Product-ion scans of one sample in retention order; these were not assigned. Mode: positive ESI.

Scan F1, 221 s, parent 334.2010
334.2015,100; 316.1905,2

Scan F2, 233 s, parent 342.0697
324.1662,100; 282.9976,92; 324.0581,89
313.6803,63; 69.0113,57; 158.0728,57
253.2649,57; 182.1523,56; 222.2083,55
190.0740,54; 298.1358,54; 73.9845,52
196.9535,52; 320.7653,51

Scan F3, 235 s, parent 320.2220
320.2228,100; 278.2114,1; 260.2008,1
302.2123,1

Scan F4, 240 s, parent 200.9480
200.9478,100; 177.0695,5; 172.9528,4
195.0804,1; 176.0616,1; 119.0238,1

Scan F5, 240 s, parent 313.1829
313.1844,100; 295.1718,67; 157.0313,33
141.0363,31; 227.1095,23; 159.0469,22
277.1613,18; 249.1667,17; 235.1508,14
123.1163,13; 209.0988,12; 225.0939,10
201.1631,10; 113.0414,10

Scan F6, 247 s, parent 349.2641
334.0327,100; 317.1938,81; 331.1637,60
317.1492,59; 287.0561,55; 267.0292,49
317.1128,44; 269.0450,44; 331.1272,41
331.2063,41; 245.0092,34; 67.9353,30
289.0814,25; 72.9074,24

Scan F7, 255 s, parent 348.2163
348.2180,100; 316.1899,4

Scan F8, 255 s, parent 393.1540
393.1583,100; 375.1538,9; 361.1760,9
361.1391,5; 383.9983,5; 375.2301,5
375.1927,4; 375.0628,4; 177.0892,4
139.9716,4; 347.1990,3; 282.7733,3
329.1416,3; 133.8264,3

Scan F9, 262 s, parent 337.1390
245.0912,100; 305.1126,44; 287.1018,37
259.1071,21; 277.1172,17; 241.0957,7
319.1653,7; 270.0762,6; 319.1289,6
291.1355,5; 244.0965,5; 217.0969,5
319.2394,5; 242.0791,5

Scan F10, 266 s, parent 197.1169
187.0536,100; 191.0486,78; 185.0380,72
163.0535,34; 173.0380,27; 177.0328,21
167.0485,13; 139.0543,10; 153.0325,9
123.0224,9; 185.0592,9; 143.0488,8
195.0434,7; 169.1001,6

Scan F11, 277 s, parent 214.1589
214.1585,100; 194.0602,1

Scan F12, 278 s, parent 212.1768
192.0565,100; 212.1742,96; 170.1535,28
200.0618,26; 168.0563,22; 187.0532,11
140.0621,8; 184.0757,6; 197.0956,5
196.0524,5; 152.1432,4; 195.0434,4

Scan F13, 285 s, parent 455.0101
247.1479,100; 190.0138,63; 265.1735,62
408.1945,60; 130.0055,60; 140.0086,59
236.1287,59; 205.0874,58; 221.8990,55
152.0575,54; 294.0678,54; 173.0834,53
140.9198,51; 144.8126,50

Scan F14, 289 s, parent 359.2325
359.2339,100; 205.1328,42; 135.0798,15
161.0955,10; 149.0954,8; 164.1060,7
107.0849,7; 342.2046,6; 133.1004,6
341.2200,6; 312.1954,6; 176.1065,5
178.1221,5; 160.1115,5

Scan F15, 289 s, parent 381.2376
381.2401,100; 246.1846,33; 229.1578,13
105.0695,9; 119.0851,8; 201.1631,7
109.1006,4; 95.0852,2; 363.2292,2
211.1472,2; 342.9831,1; 118.0496,1
145.1004,1; 187.1489,1

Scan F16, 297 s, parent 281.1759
281.1741,100; 263.1637,22; 264.1671,4
235.1684,1; 221.1524,1

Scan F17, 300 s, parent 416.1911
398.2327,100; 398.1632,95; 318.2795,91
176.1063,70; 194.1162,60; 249.1973,54
292.3188,52; 171.8588,51; 308.2938,50
155.0855,48; 190.8809,48; 64.9241,46
63.8880,44; 52.0044,43

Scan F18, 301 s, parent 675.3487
675.3475,100; 603.3516,42; 176.1059,41
601.3514,21; 177.1105,21; 602.3547,19
663.3871,10; 125.8654,9; 143.9695,9
444.1185,9; 279.1127,8; 157.9653,8
130.0865,8; 163.9847,8

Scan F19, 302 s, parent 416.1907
398.1654,100; 290.2307,64; 398.2325,59
164.1230,59; 371.6615,58; 333.9269,55
267.2275,55; 407.9978,55; 348.0121,53
261.0053,53; 282.1270,52; 50.0765,52
168.1928,51; 142.8160,51

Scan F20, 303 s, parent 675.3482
675.3459,100; 601.3462,29; 176.1063,16
602.3505,5; 75.0388,5; 234.1133,2
206.1179,2; 177.1142,1; 601.2634,1
95.0485,1; 313.1183,1; 582.4601,1
601.1732,1; 636.9229,1

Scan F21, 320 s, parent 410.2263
410.2263,100; 392.2157,2; 372.2523,1
154.0859,1; 145.1331,1; 310.1739,1
373.2542,1

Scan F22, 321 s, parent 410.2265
410.2262,100; 372.2520,2; 154.0858,1
373.2553,1; 310.1733,1

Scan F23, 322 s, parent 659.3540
659.3517,100; 585.3510,20; 176.1065,16
586.3547,8; 177.1099,3; 206.1170,3
234.1119,2; 587.3629,1; 65.0384,1
119.8927,1; 148.9309,1

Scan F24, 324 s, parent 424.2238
424.2271,100; 406.2140,72; 234.1484,16
264.2312,9; 388.2058,8; 152.0711,5
126.0553,3; 162.1316,3; 161.1289,3
406.1711,2; 264.1968,2; 410.0334,2
370.2357,2; 208.1342,2

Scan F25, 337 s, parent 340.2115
322.2007,100; 304.1905,44; 323.1477,27
305.1380,23; 322.2375,21; 308.1156,20
277.1420,18; 322.1657,18; 286.1800,17
308.1453,17; 308.2206,15; 119.0848,12
131.0849,12; 145.1005,11

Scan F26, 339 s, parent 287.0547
287.0554,100; 147.0912,1

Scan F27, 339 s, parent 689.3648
689.3612,100; 601.3459,34; 176.1064,29
602.3499,10; 206.1163,4; 177.1116,3
234.1114,2; 236.1483,1; 616.8088,1
671.3691,1; 234.7855,1; 561.4709,1
581.0098,1; 527.7015,1

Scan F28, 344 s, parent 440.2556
408.2262,100; 422.2905,26; 404.2795,19
422.2126,12; 234.1482,10; 367.2527,9
152.0694,9; 236.1643,7; 390.2007,6
150.0544,5; 147.1154,4; 422.1646,4
232.1342,4; 432.0015,4

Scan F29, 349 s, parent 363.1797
363.1811,100; 345.2171,6; 345.1720,4
345.2550,3; 163.0738,2; 305.1368,2
335.1994,2; 317.1483,2; 345.1371,2
161.0961,2; 331.1297,2; 291.1384,2
335.1320,2; 335.1645,2

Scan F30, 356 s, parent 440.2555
408.2289,100; 422.1443,36; 384.1747,5
348.1957,3; 155.0429,3; 154.0866,3
432.0021,3; 433.0023,3; 345.1744,3
386.1714,2; 145.1003,2; 359.1863,2
359.1485,2; 345.1343,2

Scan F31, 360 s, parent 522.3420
522.3438,100; 504.3306,29; 434.3248,24
110.0958,15; 486.3207,5; 416.3143,5
58.0373,5; 56.0361,1; 58.0332,1
467.2526,1; 168.1379,1; 141.0658,1
321.8648,1; 350.2681,1

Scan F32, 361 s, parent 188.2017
168.0565,100; 140.0616,32; 163.0538,9
139.0539,5; 166.0406,4; 184.0515,4
164.0611,4; 176.0614,3; 167.0486,3
185.0376,3; 182.0716,3; 180.0570,2
156.0564,2; 116.0616,2

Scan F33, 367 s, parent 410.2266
410.2267,100; 154.0858,1; 372.2533,1
236.1645,1; 164.1064,1; 373.2542,1
310.1740,1; 208.1328,1

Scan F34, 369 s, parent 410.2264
410.2261,100; 372.2502,2; 154.0861,2
373.2548,2; 164.1062,2; 133.1004,1
310.1747,1; 159.1160,1; 208.1327,1
105.0690,1; 112.1115,1; 91.0537,1
391.2247,1; 160.1193,1

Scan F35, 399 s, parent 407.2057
407.2072,100; 285.1231,6; 389.2000,5
375.1468,4; 147.0804,4; 187.1122,3
163.1120,3; 161.0966,3; 389.2467,3
201.1269,3; 329.1761,3; 235.1115,3
123.0803,3; 107.0856,3

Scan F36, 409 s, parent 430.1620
394.1750,100; 411.2651,84; 412.2538,60
385.1975,46; 322.0335,31; 316.7528,31
361.6587,28; 107.0840,27; 329.0673,27
125.8867,26; 191.9636,25; 189.9704,25
127.8877,25; 389.6808,24

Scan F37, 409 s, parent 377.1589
109.0279,100; 377.1555,68; 81.0331,12
187.0748,10; 359.1841,8; 331.1557,7
151.0749,6; 359.1493,6; 163.0745,5
149.0592,5; 135.0798,5; 137.0590,5
121.0641,5; 161.0593,5

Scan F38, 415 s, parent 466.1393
421.2572,100; 437.2494,86; 447.2104,75
433.1876,60; 135.0804,56; 109.0644,55
109.1008,54; 107.0847,54; 255.1380,51
121.1010,51; 429.1895,51; 149.0956,46
207.1013,43; 165.0532,43

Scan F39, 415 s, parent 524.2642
524.2684,100; 436.2461,32; 420.2521,30
394.2359,11; 464.2400,7; 407.9323,2
142.1384,2; 255.1508,2; 102.0601,2
156.0944,2; 53.0127,1

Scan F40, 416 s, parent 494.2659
96.0803,100; 396.2888,66; 494.2636,48
235.2852,39; 127.1361,38; 195.1948,34
66.0315,34; 313.0467,33; 355.3643,33
418.3036,32; 117.1325,30; 121.9618,30
300.1319,30; 82.0852,29

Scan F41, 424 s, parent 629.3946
629.3917,100; 298.2164,12; 312.7827,6
117.8765,6; 341.8747,6; 334.8815,6
601.9630,6; 83.9669,6; 246.1512,6
161.8227,5; 59.9541,5

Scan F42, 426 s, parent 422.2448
390.2182,100; 422.2437,21; 146.0918,10
354.2418,3; 407.9967,1

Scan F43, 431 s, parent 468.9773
468.9767,100; 174.0672,13; 169.0128,6
175.0746,5; 186.0155,2; 342.0724,1
326.9506,1; 300.9714,1; 176.0786,1
324.0618,1; 170.0162,1

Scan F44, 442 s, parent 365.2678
365.2666,100; 347.2574,3; 348.2610,1

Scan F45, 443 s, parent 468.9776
468.9768,100; 174.0672,11; 169.0128,5
175.0748,5; 186.0155,2; 342.0725,1
326.9504,1; 300.9711,1; 324.0618,1

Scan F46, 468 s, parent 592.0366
372.1479,100; 592.0349,53; 374.1450,37
258.1248,25; 373.1513,11; 574.0244,7
454.0718,6; 354.1372,6; 96.0802,5
429.9912,4; 260.1217,4; 411.9801,4
240.1146,4; 556.0682,3

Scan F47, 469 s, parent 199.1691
193.0643,100; 187.0537,74; 169.0642,21
179.0485,19; 165.0694,15; 199.1685,12
189.0697,8; 175.0534,7; 174.0453,7
155.0490,5; 127.0537,3; 163.1477,3
171.1168,3; 145.0639,2

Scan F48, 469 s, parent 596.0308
374.1451,100; 596.0297,58; 375.1482,37
376.1425,37; 372.1480,23; 373.1513,20
258.1248,19; 260.1215,19; 578.0197,8
96.0802,8; 456.0685,7; 356.1337,7
259.1285,6; 377.1458,6

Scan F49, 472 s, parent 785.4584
785.4559,100; 725.4337,34; 707.4269,11
767.4533,6; 689.4230,4; 224.9227,4
726.4412,4; 671.4160,3; 455.4824,1
666.1043,1; 61.0831,1; 387.9418,1
152.8548,1; 141.9586,1

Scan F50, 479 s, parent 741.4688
741.4672,100; 682.4469,34; 681.4479,17
724.4545,13; 664.4395,7; 506.4364,4
440.2829,3; 202.0821,3; 627.7206,3
166.9677,3; 282.9741,3; 683.4482,3
226.2252,3; 308.2204,3

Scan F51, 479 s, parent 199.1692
193.0645,100; 187.0539,71; 169.0645,24
179.0489,16; 165.0694,12; 175.0536,9
174.0458,7; 189.0701,6; 145.0648,3
171.0795,3; 155.0486,3; 191.0503,2
150.0472,2; 192.0571,2

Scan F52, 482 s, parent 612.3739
612.3759,100; 594.3612,84; 520.3625,40
286.1641,32; 538.3715,25; 281.1741,15
316.1738,13; 576.3513,12; 165.0903,10
155.0696,10; 121.1005,8; 96.0436,7
245.1526,7; 258.1324,7

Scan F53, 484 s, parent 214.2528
214.2525,100; 213.0698,62; 214.0759,45
214.1254,2; 214.1572,2; 214.2161,1

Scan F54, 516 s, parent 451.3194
268.2626,100; 286.1015,4; 229.9964,4
392.2279,3; 253.9751,3; 67.9480,3
63.9182,3; 447.3328,3; 118.1256,2
201.1554,2; 86.0956,2; 96.0983,2

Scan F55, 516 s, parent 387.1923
331.1296,100; 175.0151,13; 275.0673,11
231.0781,7; 163.0749,6; 369.2072,5
83.0487,4; 268.2622,4; 369.2439,3
355.1919,3; 327.1967,3; 101.0593,3
369.1708,3; 341.1758,2

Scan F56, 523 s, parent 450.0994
391.2229,100; 86.0959,86; 163.0148,30
50.0330,23; 305.2282,19; 181.0251,15
124.9992,14; 184.0724,11; 211.2045,7
255.2323,5; 431.2979,3; 109.1010,3
95.0853,3; 305.1953,2

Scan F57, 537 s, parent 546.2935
184.0727,100; 104.1064,49; 510.3582,16
528.3771,8; 546.2910,7; 528.2999,6
236.1488,6; 185.0758,5; 254.1389,4
144.1009,3; 86.0959,3; 258.1093,3
348.1049,3; 81.0698,3

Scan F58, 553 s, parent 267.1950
267.1914,100; 239.1998,82; 235.1685,53
193.1218,51; 253.1790,34; 235.1350,11
249.1833,10; 95.0850,10; 207.1734,10
109.1006,9; 203.1790,9; 147.1163,8
207.1372,7; 225.1271,7

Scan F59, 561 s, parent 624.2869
526.3104,100; 525.3155,44; 624.2866,39
527.3127,21; 508.2998,16; 606.2766,10
507.3054,5; 156.1014,5; 490.2886,5
588.2657,5; 509.3025,4; 434.2625,3
605.2816,3; 524.3134,2

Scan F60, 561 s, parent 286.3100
286.3095,100; 268.2990,4; 58.0648,2

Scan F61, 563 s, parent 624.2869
526.3104,100; 624.2853,42; 525.3153,30
508.2998,18; 606.2759,12; 490.2897,5
588.2631,4; 507.3022,3; 434.2618,3
532.2393,3; 156.1047,3; 524.3126,3
605.2779,2; 452.2650,1

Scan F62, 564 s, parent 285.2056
267.1733,100

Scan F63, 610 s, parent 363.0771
363.0766,100; 89.0592,1; 335.2576,1
281.1528,1; 133.0855,1; 331.2261,1
348.0529,1

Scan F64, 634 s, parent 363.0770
363.0767,100; 362.0825,10; 363.0097,1
362.9957,1; 363.1577,1

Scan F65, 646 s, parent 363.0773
363.0754,100; 89.0590,1; 133.0850,1
348.0526,1

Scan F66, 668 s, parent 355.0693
91.0568,100; 285.0089,57; 303.0197,44
286.9879,38; 268.9778,27; 114.0730,24
304.9995,10; 109.1001,7; 73.0462,6
185.1320,6; 295.1294,5; 171.1161,5
79.0203,5; 135.1154,5

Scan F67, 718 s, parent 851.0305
506.9676,100; 508.9674,78; 851.0277,48
529.9838,25; 531.9841,23; 505.9674,15
507.9720,10; 488.9646,9; 490.9626,6
647.3714,4; 185.0408,3; 509.0340,3
112.1477,3; 675.3519,3

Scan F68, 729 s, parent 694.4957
551.3267,100; 495.2645,83; 607.3890,38
676.6071,15; 439.2047,9; 663.4556,5
329.8766,4; 440.3222,4; 86.9090,3
675.6006,3; 609.0840,3; 132.1615,3
273.0077,3; 463.1608,3

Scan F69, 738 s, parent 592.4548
592.4540,100; 334.2357,58; 352.2527,8
124.0059,3; 503.1533,3; 378.1690,3
224.8189,3; 177.1122,3; 574.4751,3
98.9647,3; 89.9970,3; 214.1711,2
125.8848,2; 247.0991,2

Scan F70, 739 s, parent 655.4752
655.4752,100; 543.1896,30; 313.1197,27
369.1830,27; 599.2551,15; 487.1306,14
535.1198,11; 412.2546,9; 283.1094,8
284.0784,8; 422.9866,8; 153.8751,8
181.0254,8; 534.1805,8

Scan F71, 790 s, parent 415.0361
344.9752,100; 91.0569,53; 415.0304,23
119.0849,16; 114.0728,15; 362.9875,10
367.9937,9; 326.9689,7; 109.0685,4
357.1488,3; 87.0551,2; 164.2092,2
208.8477,2; 136.9609,2

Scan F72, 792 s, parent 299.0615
282.2787,100; 223.2803,7; 203.7862,5
116.1171,5; 154.9272,5; 269.1698,5
115.0956,4; 162.9979,4; 87.9518,4
201.8784,4; 191.1720,4; 92.9897,4

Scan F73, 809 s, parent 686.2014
361.0252,100; 359.0272,88; 239.0942,49
360.0280,47; 91.0569,41; 167.0549,39
357.0673,31; 225.0423,26; 355.0685,23
299.0608,21; 241.0911,18; 356.0692,16
301.0585,15; 114.0728,14

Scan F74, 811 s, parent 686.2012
361.0249,100; 359.0268,86; 360.0273,50
239.0939,50; 91.0567,39; 167.0548,36
357.0663,30; 225.0422,26; 355.0685,25
241.0912,19; 299.0596,17; 240.0947,15
114.0728,15; 356.0694,13

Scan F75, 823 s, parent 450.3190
360.3222,100; 450.3171,94; 358.3063,17
404.3135,7; 185.0705,3; 50.0351,3
315.9995,3; 75.9734,3; 69.0497,2
416.9664,2; 272.1338,2; 129.0109,2
136.9072,2; 218.9847,2

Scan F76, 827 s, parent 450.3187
450.3178,100; 360.3227,97; 358.3064,20
404.3130,8; 132.1047,3; 191.9108,3
50.0350,3; 376.3190,3; 273.8764,3
109.9313,3; 415.0966,2; 308.8889,2
341.8323,2; 168.9418,2

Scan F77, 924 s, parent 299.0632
257.1176,100; 253.1227,94; 239.1077,88
271.1355,71; 253.1587,56; 272.2231,49
150.0030,49; 196.0369,48; 126.9509,47
270.3318,46; 137.0966,45; 82.9679,45
117.0796,44

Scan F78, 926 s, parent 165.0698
165.0693,100; 137.0591,2; 147.0800,2
137.0957,2; 119.0847,2; 123.0797,2
109.0648,1; 147.0440,1; 123.0440,1
147.1173,1; 141.0650,1; 137.0235,1
109.1014,1

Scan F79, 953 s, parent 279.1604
279.1594,100; 233.1154,93; 219.1008,74
261.1110,73; 233.0792,56; 149.0223,54
215.1049,48; 167.0327,44; 191.1057,36
187.0737,35; 159.0795,34; 177.0547,32
145.0637,27; 177.0900,26

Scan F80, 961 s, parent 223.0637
223.0617,100; 177.0902,17; 163.0742,13
205.1211,10; 205.0846,10; 177.0532,9
207.0315,9; 121.0635,8; 163.0375,8
135.0794,7; 181.1197,7; 195.1004,7
195.1158,7; 195.0802,7

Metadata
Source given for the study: environmental samples
MS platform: LTQ Orbitrap Elite
Method: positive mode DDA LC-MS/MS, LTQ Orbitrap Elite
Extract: PPL solid-phase extraction
Setting: coastal pier, diel sampling
Material: seawater dissolved organic matter
Data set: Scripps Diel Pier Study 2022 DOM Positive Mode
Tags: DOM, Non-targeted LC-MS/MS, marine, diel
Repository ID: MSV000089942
